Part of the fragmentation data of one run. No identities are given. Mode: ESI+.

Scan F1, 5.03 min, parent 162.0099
mzs = [105.0319, 105.2481];
intensities = [1.00, 0.12];

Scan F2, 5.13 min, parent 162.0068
mzs = [105.0318, 133.0715, 132.8946, 115.9535];
intensities = [1.00, 0.26, 0.11, 0.10];

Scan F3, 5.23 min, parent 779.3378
mzs = [437.1887, 438.1887, 365.1420, 438.0954, 439.2007, 239.0051, 465.0735, 593.2308, 337.0576, 437.1010, 467.1274, 391.0771, 365.1786, 493.0116, 519.0205, 438.1507, 551.0195, 278.2310];
intensities = [1.00, 0.25, 0.12, 0.11, 0.10, 0.08, 0.08, 0.07, 0.06, 0.06, 0.06, 0.06, 0.05, 0.05, 0.05, 0.05, 0.05, 0.05];

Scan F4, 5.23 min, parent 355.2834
mzs = [355.2878, 117.0510, 95.0062, 353.1923, 303.1847, 313.2547, 163.0528, 331.2939, 326.0114, 149.0674, 234.0913, 193.0674];
intensities = [1.00, 0.26, 0.22, 0.19, 0.16, 0.15, 0.13, 0.12, 0.11, 0.10, 0.10, 0.05];

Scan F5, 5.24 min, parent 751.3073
mzs = [437.1861, 438.1997, 337.1108, 438.1343, 311.1896, 238.9940, 711.8243, 365.1457, 119.0733, 363.0135, 439.2097, 261.1115, 365.1328, 631.9456, 439.1662, 562.9942, 339.1018, 495.0991];
intensities = [1.00, 0.26, 0.13, 0.09, 0.08, 0.07, 0.07, 0.06, 0.06, 0.05, 0.05, 0.05, 0.05, 0.05, 0.04, 0.04, 0.04, 0.03];

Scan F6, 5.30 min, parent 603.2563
mzs = [365.1342, 261.1058, 261.1380, 366.1510, 233.8172, 568.1877, 150.0708, 459.1482, 339.2237, 262.1101, 384.2442, 499.1505, 365.0512, 289.0653, 410.0458, 288.9541, 367.1555, 307.1490];
intensities = [1.00, 0.25, 0.14, 0.13, 0.10, 0.09, 0.07, 0.07, 0.07, 0.06, 0.06, 0.06, 0.06, 0.05, 0.05, 0.05, 0.05, 0.05];

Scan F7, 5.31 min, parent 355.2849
mzs = [332.3038, 303.1798, 149.0582, 353.2427];
intensities = [1.00, 0.72, 0.56, 0.31];

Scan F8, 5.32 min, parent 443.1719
mzs = [233.0811, 234.0817, 338.1212, 261.1153, 273.1668, 281.0387, 288.2242, 235.0585, 130.1229, 235.0813, 337.0988, 231.0533, 315.0668, 426.4060, 425.1339, 429.1837, 235.2847];
intensities = [1.00, 0.10, 0.09, 0.09, 0.08, 0.08, 0.06, 0.06, 0.06, 0.06, 0.06, 0.05, 0.05, 0.05, 0.04, 0.03, 0.03];

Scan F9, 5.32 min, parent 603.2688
mzs = [365.1346, 366.1264, 261.1141, 261.0770, 160.9793, 408.0935, 366.0616, 585.5217, 291.0878, 304.9827, 389.0764, 259.0912, 337.0961, 565.2366, 365.0015, 567.1993, 569.2141, 339.2244];
intensities = [1.00, 0.26, 0.21, 0.13, 0.12, 0.10, 0.09, 0.09, 0.09, 0.09, 0.08, 0.08, 0.08, 0.07, 0.07, 0.07, 0.07, 0.06];

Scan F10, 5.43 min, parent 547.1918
mzs = [337.1064, 233.0810, 338.1072, 233.0491, 337.0350, 234.0715, 339.0995, 338.0479, 365.1381];
intensities = [1.00, 0.16, 0.15, 0.07, 0.06, 0.06, 0.04, 0.03, 0.02];

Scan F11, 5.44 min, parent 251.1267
mzs = [251.1283, 192.1635];
intensities = [1.00, 0.15];

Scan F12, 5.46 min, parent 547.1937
mzs = [337.1030, 233.0801, 338.1034, 234.0737, 339.0873];
intensities = [1.00, 0.18, 0.17, 0.04, 0.02];

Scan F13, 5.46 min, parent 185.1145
mzs = [185.1141, 146.0179, 167.1119, 163.1239, 183.0809, 99.9872];
intensities = [1.00, 0.19, 0.15, 0.15, 0.07, 0.05];

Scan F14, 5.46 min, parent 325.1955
mzs = [325.1954, 233.0311, 163.0821, 267.2435, 247.2447, 323.2016, 288.9500, 191.1508, 265.1458, 280.1474, 285.1783, 235.0962, 286.0097, 215.0260, 286.1232, 209.1879];
intensities = [1.00, 0.24, 0.24, 0.23, 0.21, 0.21, 0.20, 0.18, 0.17, 0.14, 0.14, 0.14, 0.13, 0.09, 0.08, 0.07];

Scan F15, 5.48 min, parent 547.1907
mzs = [337.1039, 338.1101, 233.0814, 233.0586, 338.0788, 339.1055, 338.0380, 234.0925, 340.1273];
intensities = [1.00, 0.11, 0.11, 0.04, 0.03, 0.03, 0.03, 0.03, 0.02];

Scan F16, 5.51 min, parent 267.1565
mzs = [267.1543, 248.1738, 249.1556, 123.0860, 243.0287, 245.0370];
intensities = [1.00, 0.10, 0.10, 0.09, 0.07, 0.07];

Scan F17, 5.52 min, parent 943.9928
mzs = [944.0007, 337.1008, 880.9144, 663.1487, 634.9809, 232.0121, 352.9328, 902.2092, 663.3807, 683.2187, 670.8840, 365.1054, 675.2192, 930.1218];
intensities = [1.00, 0.11, 0.10, 0.09, 0.09, 0.08, 0.08, 0.08, 0.07, 0.06, 0.06, 0.05, 0.04, 0.03];

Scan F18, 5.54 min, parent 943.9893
mzs = [943.9863, 261.1095, 425.1184, 942.3428, 500.0752, 475.0486, 245.1035, 339.1162, 596.2266, 233.0432, 359.0445, 485.0738, 281.1194, 733.3705, 683.2663, 400.1289, 389.0405, 591.0159];
intensities = [1.00, 0.14, 0.11, 0.11, 0.10, 0.09, 0.09, 0.08, 0.08, 0.08, 0.07, 0.07, 0.07, 0.07, 0.06, 0.06, 0.06, 0.05];

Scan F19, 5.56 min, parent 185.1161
mzs = [185.1140, 183.1049, 181.1250, 112.0317, 167.0992];
intensities = [1.00, 0.12, 0.10, 0.08, 0.07];

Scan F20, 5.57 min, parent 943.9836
mzs = [943.9904, 357.1617, 262.0440, 295.1518, 287.0901, 337.1070, 900.2844, 433.0313, 631.3481, 665.2275, 604.0984, 665.2684, 261.1121, 678.9078, 629.1945, 836.3914, 564.1517, 295.0824];
intensities = [1.00, 0.15, 0.12, 0.10, 0.09, 0.08, 0.08, 0.07, 0.07, 0.07, 0.06, 0.06, 0.06, 0.06, 0.05, 0.05, 0.05, 0.05];

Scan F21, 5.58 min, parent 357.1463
mzs = [355.2840, 357.1500, 341.2971, 163.0809, 343.0815, 355.1911, 169.0321, 316.1937, 353.1594, 333.1899, 355.1431, 164.0821, 355.2292, 177.0864, 355.3298, 351.0945];
intensities = [1.00, 0.99, 0.23, 0.16, 0.16, 0.16, 0.12, 0.11, 0.11, 0.10, 0.09, 0.08, 0.08, 0.07, 0.07, 0.05];

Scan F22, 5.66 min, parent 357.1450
mzs = [357.1454, 355.2801, 222.0540, 314.1915, 351.3141, 249.0309, 226.1628, 290.1906, 355.1580, 267.1633, 305.1222, 341.2319, 325.0780, 332.1717, 274.9769];
intensities = [1.00, 0.55, 0.16, 0.15, 0.15, 0.12, 0.11, 0.11, 0.11, 0.10, 0.09, 0.08, 0.08, 0.07, 0.07];

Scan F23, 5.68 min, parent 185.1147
mzs = [185.1121, 169.0903, 179.9932, 181.0383, 163.1469];
intensities = [1.00, 0.20, 0.20, 0.11, 0.03];

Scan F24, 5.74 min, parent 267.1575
mzs = [195.1801, 207.1475, 247.1003, 209.1053, 250.1245];
intensities = [1.00, 0.75, 0.59, 0.58, 0.38];

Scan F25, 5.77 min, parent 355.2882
mzs = [331.3071, 149.0594, 313.2092, 331.2440, 233.0825, 303.1803, 251.2782, 222.0452, 234.0691, 327.2245];
intensities = [1.00, 0.45, 0.42, 0.39, 0.35, 0.31, 0.26, 0.25, 0.25, 0.10];

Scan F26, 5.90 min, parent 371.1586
mzs = [371.1612, 346.1959, 327.1582, 288.9436, 355.2257, 311.1927, 369.2481, 265.1660, 175.1491, 281.2395, 149.1535];
intensities = [1.00, 0.18, 0.14, 0.13, 0.13, 0.13, 0.12, 0.09, 0.09, 0.07, 0.03];

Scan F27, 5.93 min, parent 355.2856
mzs = [355.2889, 237.0113, 225.1009, 331.3090, 339.2967, 353.0238, 313.1369];
intensities = [1.00, 0.18, 0.17, 0.17, 0.15, 0.15, 0.12];

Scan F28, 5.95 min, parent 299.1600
mzs = [299.1599, 239.2442, 279.0139, 160.9976, 175.0993, 261.2196, 257.2527, 257.1480];
intensities = [1.00, 0.13, 0.11, 0.11, 0.11, 0.08, 0.08, 0.07];

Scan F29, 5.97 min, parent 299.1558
mzs = [109.0953, 215.2021, 244.0482, 283.0191, 265.2453, 164.9848, 257.2290, 279.2269, 280.2125, 250.9270, 233.0828, 167.1098];
intensities = [1.00, 0.93, 0.86, 0.77, 0.66, 0.65, 0.61, 0.48, 0.48, 0.45, 0.35, 0.31];

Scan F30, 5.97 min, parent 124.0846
mzs = [124.0874, 123.0757, 124.0663];
intensities = [1.00, 0.19, 0.13];

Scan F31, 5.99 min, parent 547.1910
mzs = [337.1049, 338.1146, 233.0822, 234.0837, 243.1021, 237.9620, 365.1133];
intensities = [1.00, 0.22, 0.16, 0.05, 0.03, 0.02, 0.02];

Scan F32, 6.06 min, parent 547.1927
mzs = [337.1012, 338.1042, 233.0815, 339.0992, 337.0074, 234.0888, 338.0443];
intensities = [1.00, 0.29, 0.16, 0.07, 0.03, 0.03, 0.02];

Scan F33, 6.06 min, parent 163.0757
mzs = [163.0782, 105.0393, 135.0290, 105.0175];
intensities = [1.00, 0.25, 0.06, 0.04];

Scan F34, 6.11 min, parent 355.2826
mzs = [355.2797, 233.0876, 331.2997, 314.2987, 99.0410, 313.2860, 353.2703, 125.1358, 332.3519, 332.3033, 331.7338, 295.2240];
intensities = [1.00, 0.39, 0.33, 0.21, 0.19, 0.18, 0.15, 0.12, 0.11, 0.08, 0.08, 0.05];

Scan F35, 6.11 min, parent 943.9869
mzs = [314.9804, 113.0574, 161.0964, 175.1080, 172.1251, 246.1369, 337.0726, 664.3547, 569.2939, 591.1697, 941.1293, 898.9690, 653.8966, 291.1635, 494.4392, 923.3859, 355.2241, 646.9766];
intensities = [1.00, 0.98, 0.93, 0.92, 0.86, 0.85, 0.71, 0.71, 0.70, 0.68, 0.63, 0.61, 0.58, 0.56, 0.54, 0.53, 0.39, 0.37];

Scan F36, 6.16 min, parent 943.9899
mzs = [943.9989, 637.3815, 631.4329, 193.0927, 470.9583, 602.9946, 334.1302, 337.1108, 726.4207, 185.1329, 717.0179, 482.8909, 375.0313, 540.1363, 628.9010, 469.1536, 757.2840, 646.3686];
intensities = [1.00, 0.21, 0.15, 0.14, 0.14, 0.14, 0.14, 0.13, 0.13, 0.11, 0.10, 0.10, 0.10, 0.10, 0.10, 0.09, 0.09, 0.08];

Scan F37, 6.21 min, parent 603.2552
mzs = [365.1369, 261.1100, 366.1364, 337.0903, 338.1134, 335.0773, 336.4169, 396.0510, 366.1650, 291.0268, 365.0382, 128.9221, 289.1390, 338.0680, 337.1807, 400.9825, 366.0464, 251.1122];
intensities = [1.00, 0.59, 0.27, 0.27, 0.19, 0.19, 0.19, 0.18, 0.18, 0.15, 0.15, 0.14, 0.14, 0.13, 0.13, 0.13, 0.12, 0.11];

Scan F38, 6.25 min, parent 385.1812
mzs = [385.1767, 371.1706, 124.0865, 285.1501, 190.9596, 383.1187, 192.1458, 383.2955, 267.0487, 261.0711, 381.0025];
intensities = [1.00, 0.24, 0.19, 0.18, 0.16, 0.15, 0.15, 0.14, 0.13, 0.10, 0.08];

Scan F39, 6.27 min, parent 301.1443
mzs = [301.1450, 233.0778, 197.1446, 121.0904, 244.1501, 243.1283, 111.1233, 145.0901, 245.0772, 282.2818, 141.1370, 299.1909, 133.0790, 177.0302];
intensities = [1.00, 0.18, 0.14, 0.11, 0.11, 0.09, 0.08, 0.08, 0.08, 0.08, 0.07, 0.07, 0.07, 0.06];

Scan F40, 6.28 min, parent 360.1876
mzs = [163.0774, 164.0775, 293.9132, 105.0351, 291.1667, 165.0795, 343.1602, 301.1538, 194.9604, 339.1972, 261.1143, 163.0507, 301.0954, 248.1771];
intensities = [1.00, 0.27, 0.16, 0.15, 0.15, 0.14, 0.14, 0.10, 0.09, 0.08, 0.07, 0.06, 0.05, 0.04];

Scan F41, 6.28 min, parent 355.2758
mzs = [355.2769, 331.3183, 230.1166, 353.0804, 177.1494, 163.0826, 313.2520, 227.0740, 349.3263, 353.1046, 331.2791, 342.9675, 245.2272, 332.3050, 353.1861, 303.2309];
intensities = [1.00, 0.29, 0.28, 0.21, 0.20, 0.19, 0.17, 0.16, 0.15, 0.15, 0.15, 0.15, 0.13, 0.13, 0.12, 0.12];

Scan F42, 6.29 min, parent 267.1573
mzs = [267.1551, 249.1398, 193.1058, 161.0654, 211.0329, 223.8916];
intensities = [1.00, 0.18, 0.17, 0.17, 0.08, 0.04];

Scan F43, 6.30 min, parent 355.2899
mzs = [331.2999, 149.9891, 97.1055, 231.0956, 117.0724, 303.6806, 324.2663, 95.0182, 301.2037, 351.6998, 111.1071, 147.0945, 353.2267, 101.0451, 331.2239, 313.1796, 326.9978, 353.3019];
intensities = [1.00, 0.86, 0.66, 0.64, 0.63, 0.60, 0.60, 0.58, 0.55, 0.50, 0.49, 0.49, 0.49, 0.45, 0.41, 0.39, 0.36, 0.35];

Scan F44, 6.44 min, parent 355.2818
mzs = [355.2773, 331.3056, 332.3047, 332.2616, 105.0095, 353.2513, 163.0794, 319.2212, 313.0003, 353.2838, 331.2338, 313.2089, 353.1565, 353.1740, 349.3176];
intensities = [1.00, 0.49, 0.17, 0.17, 0.16, 0.14, 0.13, 0.13, 0.13, 0.13, 0.12, 0.11, 0.11, 0.10, 0.09];

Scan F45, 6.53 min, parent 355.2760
mzs = [331.3117, 230.7587, 139.1520, 332.2921, 108.0370, 315.2668, 222.0543, 217.1592, 353.2650, 332.1700, 219.0482, 230.1150, 147.0773, 353.2960, 133.0702, 240.0249, 331.0729];
intensities = [1.00, 0.86, 0.80, 0.80, 0.73, 0.70, 0.68, 0.63, 0.63, 0.62, 0.57, 0.54, 0.53, 0.49, 0.44, 0.41, 0.35];

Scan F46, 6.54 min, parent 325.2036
mzs = [325.1999, 283.0236, 323.1754, 265.2526, 229.0787, 266.2348];
intensities = [1.00, 0.15, 0.12, 0.12, 0.10, 0.10];

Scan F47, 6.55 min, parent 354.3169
mzs = [332.2964, 331.3055, 111.0532, 233.0733, 97.0987, 131.0864, 313.3038, 351.3207, 350.2841, 285.2502, 135.0841, 283.0445, 352.3649, 251.1779, 226.2801, 216.9224, 352.1808, 240.0618];
intensities = [1.00, 0.74, 0.54, 0.52, 0.50, 0.50, 0.48, 0.47, 0.43, 0.38, 0.38, 0.38, 0.37, 0.35, 0.31, 0.30, 0.26, 0.23];

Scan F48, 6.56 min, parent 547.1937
mzs = [337.1037, 338.1103, 233.0787, 365.1352, 234.0822, 233.0453, 202.1388, 257.1210, 268.0568, 513.1696];
intensities = [1.00, 0.31, 0.12, 0.04, 0.04, 0.04, 0.02, 0.02, 0.02, 0.02];

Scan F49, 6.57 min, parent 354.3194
mzs = [331.3018, 354.3217, 332.2964, 216.9287, 127.0915, 233.0335, 147.0896, 324.9987, 265.1466, 113.0786, 349.2973, 303.2461, 333.2915, 296.1895, 352.1980, 255.1829, 200.1551, 314.1731];
intensities = [1.00, 0.80, 0.56, 0.38, 0.36, 0.35, 0.27, 0.24, 0.23, 0.23, 0.23, 0.22, 0.22, 0.21, 0.18, 0.15, 0.15, 0.11];

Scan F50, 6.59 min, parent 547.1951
mzs = [337.1051, 338.1122, 233.0741, 337.0436, 339.1186, 233.0361, 234.0797, 337.2352];
intensities = [1.00, 0.16, 0.15, 0.07, 0.06, 0.04, 0.03, 0.03];

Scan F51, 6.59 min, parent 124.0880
mzs = [124.0898, 124.0419, 123.0436, 123.0925, 124.0663];
intensities = [1.00, 0.28, 0.24, 0.14, 0.05];

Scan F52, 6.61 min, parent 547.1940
mzs = [337.1065, 233.0787, 338.1077, 337.0340, 339.0951, 339.1246, 365.1385];
intensities = [1.00, 0.21, 0.18, 0.07, 0.05, 0.03, 0.02];

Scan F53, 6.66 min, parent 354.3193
mzs = [331.2979, 354.3222, 331.2574, 102.1244, 332.3094, 167.0630, 332.2910, 99.0631, 349.3100, 350.3102, 188.1494, 191.1459, 311.0619, 295.2715, 349.2573, 240.0465, 293.1381, 174.1341];
intensities = [1.00, 0.54, 0.32, 0.26, 0.25, 0.24, 0.20, 0.20, 0.16, 0.16, 0.15, 0.14, 0.12, 0.11, 0.11, 0.11, 0.11, 0.09];

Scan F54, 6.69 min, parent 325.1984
mzs = [138.9801, 109.1052, 127.1304, 265.2549, 323.1679];
intensities = [1.00, 0.96, 0.91, 0.91, 0.75];

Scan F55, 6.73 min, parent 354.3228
mzs = [354.3256, 331.2994, 217.0745, 105.0361, 285.0822, 287.1713, 253.2959, 175.1131, 234.0804, 352.1819, 286.8394, 331.2301, 332.3218, 333.2951, 243.2145, 332.2849, 313.2473, 313.2941];
intensities = [1.00, 0.68, 0.24, 0.22, 0.21, 0.20, 0.17, 0.16, 0.14, 0.14, 0.13, 0.13, 0.12, 0.12, 0.10, 0.10, 0.07, 0.06];

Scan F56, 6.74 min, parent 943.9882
mzs = [943.9935, 331.9756, 723.1342, 121.0664, 227.1290, 626.7953, 234.1328, 105.0520, 458.1632, 599.2830, 365.2251, 604.2089, 846.2903, 628.1022, 812.0074, 365.1191, 626.9527];
intensities = [1.00, 0.18, 0.14, 0.14, 0.14, 0.13, 0.13, 0.12, 0.09, 0.08, 0.07, 0.07, 0.07, 0.06, 0.06, 0.05, 0.05];

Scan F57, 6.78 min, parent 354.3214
mzs = [331.3051, 332.3089, 331.2790, 99.0582, 230.1435, 313.0547, 222.0566, 121.0668, 352.2210, 107.0550, 187.9790, 289.2759, 303.1702, 95.0159, 349.3129, 257.2079, 233.0865, 142.1268];
intensities = [1.00, 0.96, 0.84, 0.63, 0.60, 0.56, 0.55, 0.54, 0.54, 0.47, 0.43, 0.41, 0.40, 0.37, 0.35, 0.34, 0.25, 0.17];

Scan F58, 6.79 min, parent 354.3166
mzs = [354.3159, 331.2907, 349.3096, 332.2941, 95.0289, 103.0555, 291.2140, 161.0905, 288.9256, 136.0562, 278.1707, 95.0157, 335.2562, 333.2811, 350.3371, 331.2209, 311.0577, 332.9025];
intensities = [1.00, 0.82, 0.48, 0.30, 0.22, 0.21, 0.21, 0.21, 0.19, 0.18, 0.16, 0.16, 0.14, 0.14, 0.14, 0.11, 0.09, 0.07];

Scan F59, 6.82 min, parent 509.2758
mzs = [509.2716, 233.0630, 337.1005, 203.1383, 296.2037, 107.0633, 454.2104, 507.3443, 338.1030, 453.1927, 368.1504];
intensities = [1.00, 0.22, 0.17, 0.15, 0.14, 0.13, 0.13, 0.12, 0.10, 0.10, 0.08];

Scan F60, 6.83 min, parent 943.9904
mzs = [943.9992, 337.1026, 634.3050, 354.1626, 635.2715, 661.0989, 385.1695, 394.0244, 439.4013, 894.5131, 360.8575, 884.0504, 268.7954, 315.1523, 317.0481, 384.7731, 268.8325, 931.6764];
intensities = [1.00, 0.33, 0.17, 0.15, 0.15, 0.13, 0.13, 0.11, 0.11, 0.10, 0.09, 0.09, 0.08, 0.07, 0.06, 0.06, 0.04, 0.03];

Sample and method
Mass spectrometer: maXis
Method: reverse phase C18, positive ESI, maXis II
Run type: blank
Title: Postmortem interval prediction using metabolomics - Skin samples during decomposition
